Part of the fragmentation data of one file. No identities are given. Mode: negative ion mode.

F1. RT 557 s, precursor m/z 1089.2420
305.2485	100
306.2523	22
255.2330	17
768.5516	13
279.2325	12
769.5555	9
551.9213	6
281.2495	5
625.6721	4
706.4396	4
267.0286	4
103.0444	4

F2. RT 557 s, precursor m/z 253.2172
253.2174	100
235.2070	1

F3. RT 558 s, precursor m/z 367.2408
125.9464	100

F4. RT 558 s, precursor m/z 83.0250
83.0251	100
68.0017	1

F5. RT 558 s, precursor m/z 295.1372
295.1373	100
84.8831	1
184.9581	1

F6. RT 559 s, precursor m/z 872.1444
61.9884	100
239.0603	77
776.6807	66
117.8446	64
75.0961	63
249.1055	61
225.0072	61
194.9208	58
487.7094	58
166.8588	58
269.7991	57
166.9110	52
162.8337	51

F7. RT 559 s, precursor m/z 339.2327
339.2330	100
163.1130	30

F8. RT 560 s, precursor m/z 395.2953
395.2956	100
163.1130	12
219.1756	10

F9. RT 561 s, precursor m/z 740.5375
459.3267	100
281.2484	30
689.5516	21
279.2324	16
168.0434	13
333.9496	10
280.2369	9
454.1709	9
56.9399	8
300.8157	8
709.8666	8
324.2181	8
197.0813	8
492.3221	7
343.3758	7

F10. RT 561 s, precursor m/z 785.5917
83.0251	100
653.2837	5
484.8625	5
51.9223	5
87.9664	5
178.8675	5
298.2032	4
127.0296	4

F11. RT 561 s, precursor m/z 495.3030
459.3272	100
477.3946	34
315.2536	28
451.4122	14
337.2753	8
433.4037	8
297.2445	7
51.0369	6
365.3075	6
207.8484	6
272.1940	6
54.0340	6
270.0479	6
202.2033	6
69.8950	6
55.9652	6

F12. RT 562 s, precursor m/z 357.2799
357.2802	100
64.9949	8
196.2049	6
341.9800	6
167.1457	6
206.8806	6
74.9961	6

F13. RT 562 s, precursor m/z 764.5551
61.9884	100
687.5444	20
764.5561	12
714.5645	6
168.0430	5
78.9592	4

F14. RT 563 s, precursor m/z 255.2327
255.2328	100

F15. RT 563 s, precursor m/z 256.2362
256.2363	100
85.0294	3
75.0088	3
141.8800	2
113.1395	2
78.0671	2

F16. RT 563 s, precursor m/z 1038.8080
255.2329	100
305.2487	66
768.5527	30
279.2329	22
281.2480	8
277.2177	4

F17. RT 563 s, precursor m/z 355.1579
355.1585	100
116.9287	56
100.9337	16
311.1686	15
84.9389	14
99.9260	7
311.2587	5
293.1574	5
179.1077	4
337.1481	2

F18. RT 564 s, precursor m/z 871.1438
225.0076	100
299.0255	98
61.9884	83
165.0410	78
91.0222	60
239.0598	59
357.0140	49
223.0281	39
373.0447	28
83.0253	24
697.9595	24
295.0030	23
175.8619	20

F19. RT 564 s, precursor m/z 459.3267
459.3269	100
51.0369	4
427.1397	1
163.1129	1

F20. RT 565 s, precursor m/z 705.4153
705.4152	100
645.3577	22
646.3658	10
179.0716	7
617.3611	7
149.0974	6
647.3739	3
627.3432	3
357.9019	2
90.9752	2
234.1455	2
251.0188	2
172.1811	2

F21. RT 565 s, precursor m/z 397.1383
397.1390	100
379.3219	6
365.1796	6
226.1003	2
362.3968	2
147.9958	2
60.9051	2
82.1027	2

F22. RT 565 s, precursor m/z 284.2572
284.2575	100
226.2254	2
126.9928	1
57.9958	1
109.9698	1

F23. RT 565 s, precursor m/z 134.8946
134.8946	100
117.9191	1

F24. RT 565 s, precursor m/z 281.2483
281.2486	100

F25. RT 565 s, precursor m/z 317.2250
229.1597	100
289.0180	71
81.0656	69
266.7571	65

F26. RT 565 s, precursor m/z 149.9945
149.9946	100
106.0048	38
121.9998	5
97.9886	2

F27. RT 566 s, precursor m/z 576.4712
559.4730	100
541.4620	30
497.4721	20
373.3474	12
417.3388	12
435.3489	11
387.3627	10
431.3531	10
297.2437	10
155.0251	8
279.2333	8
113.8437	8
229.1850	7
333.1763	7
187.8079	6
209.9261	6
108.8966	6
93.0339	6

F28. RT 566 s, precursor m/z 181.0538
181.0540	100
96.9601	57

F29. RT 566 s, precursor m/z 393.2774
232.0409	100
260.7695	77
109.9634	72
95.9800	67
71.0161	66
260.7873	65
198.9412	61

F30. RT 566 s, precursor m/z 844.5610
303.2327	100
794.5691	65
283.2641	51
508.3401	10
305.2478	7
259.2428	6
331.2638	5
61.9883	4
751.0240	4
113.0041	3
279.1682	3
123.0170	3

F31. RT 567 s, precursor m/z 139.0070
139.0071	100
96.9601	56

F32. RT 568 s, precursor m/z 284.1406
284.1406	100
167.9546	1
81.9386	1
262.8487	1
198.8181	1

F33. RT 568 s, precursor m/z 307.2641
307.2645	100

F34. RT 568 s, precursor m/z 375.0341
226.9968	100
78.9592	38
375.0345	11
359.0114	5

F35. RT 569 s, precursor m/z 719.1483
262.7118	100
535.7764	97
595.5411	96
315.7419	91
659.7051	90
439.4491	89
349.7949	89
616.0264	88
81.1111	88
377.6732	85
429.3104	85
195.9599	82
369.3172	80

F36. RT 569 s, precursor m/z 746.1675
61.9884	100
255.2331	9
106.9749	5
319.7481	4
279.7415	4
263.7593	4
207.0874	4
242.9006	4

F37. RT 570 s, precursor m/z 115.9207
115.9207	100
99.9259	3

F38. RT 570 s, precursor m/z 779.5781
303.2328	100
779.5805	66
304.2369	54
492.3441	11
493.3496	10
370.0911	9
402.2927	9
279.2336	9
707.6116	7

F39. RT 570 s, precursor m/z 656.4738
61.9883	100
274.8241	12
232.9535	12
289.9333	12

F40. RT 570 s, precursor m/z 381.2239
381.2253	100
242.2617	2
203.2163	2
105.1057	2
346.7956	2

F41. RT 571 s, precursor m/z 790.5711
61.9884	100
713.5602	17
527.6990	7
139.8236	6
139.8520	6
705.0125	6
141.0043	6
168.0434	6
334.1830	6
599.1948	6
172.1344	5
130.8587	5
211.1051	5
299.9912	5
166.1993	5
217.0345	5
283.8587	5
244.0517	5

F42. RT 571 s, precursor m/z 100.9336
100.9336	100
99.9258	1

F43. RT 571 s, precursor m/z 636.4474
477.9236	100
54.9498	98
413.1461	90

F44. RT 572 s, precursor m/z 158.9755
100.9336	100
158.9756	10
115.9208	5

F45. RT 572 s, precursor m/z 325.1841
325.1843	100
183.0119	1

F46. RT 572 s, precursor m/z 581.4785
581.4799	100
358.9926	9
490.9999	9
491.9995	8
123.0696	6
381.8039	6
247.7802	6
492.3603	6
130.8247	5
150.1348	5
158.0495	5

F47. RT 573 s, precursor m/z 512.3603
337.2053	100
225.0315	94
439.3784	94
50.0452	92
56.0575	87
476.5005	84
114.8817	79
130.1600	74
160.9632	74
54.0242	73

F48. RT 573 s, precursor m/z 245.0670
245.0673	100
96.9602	17
79.9574	5
80.9653	3
179.0184	1

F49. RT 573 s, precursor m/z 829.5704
61.9884	100
303.2335	20
304.2363	12
779.5774	11
73.9526	4
575.4592	3
371.8690	3
238.0797	3

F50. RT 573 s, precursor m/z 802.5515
752.5591	100
303.2330	83
466.3300	11
279.2328	7
259.2426	6
448.3199	4

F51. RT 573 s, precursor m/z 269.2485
269.2485	100
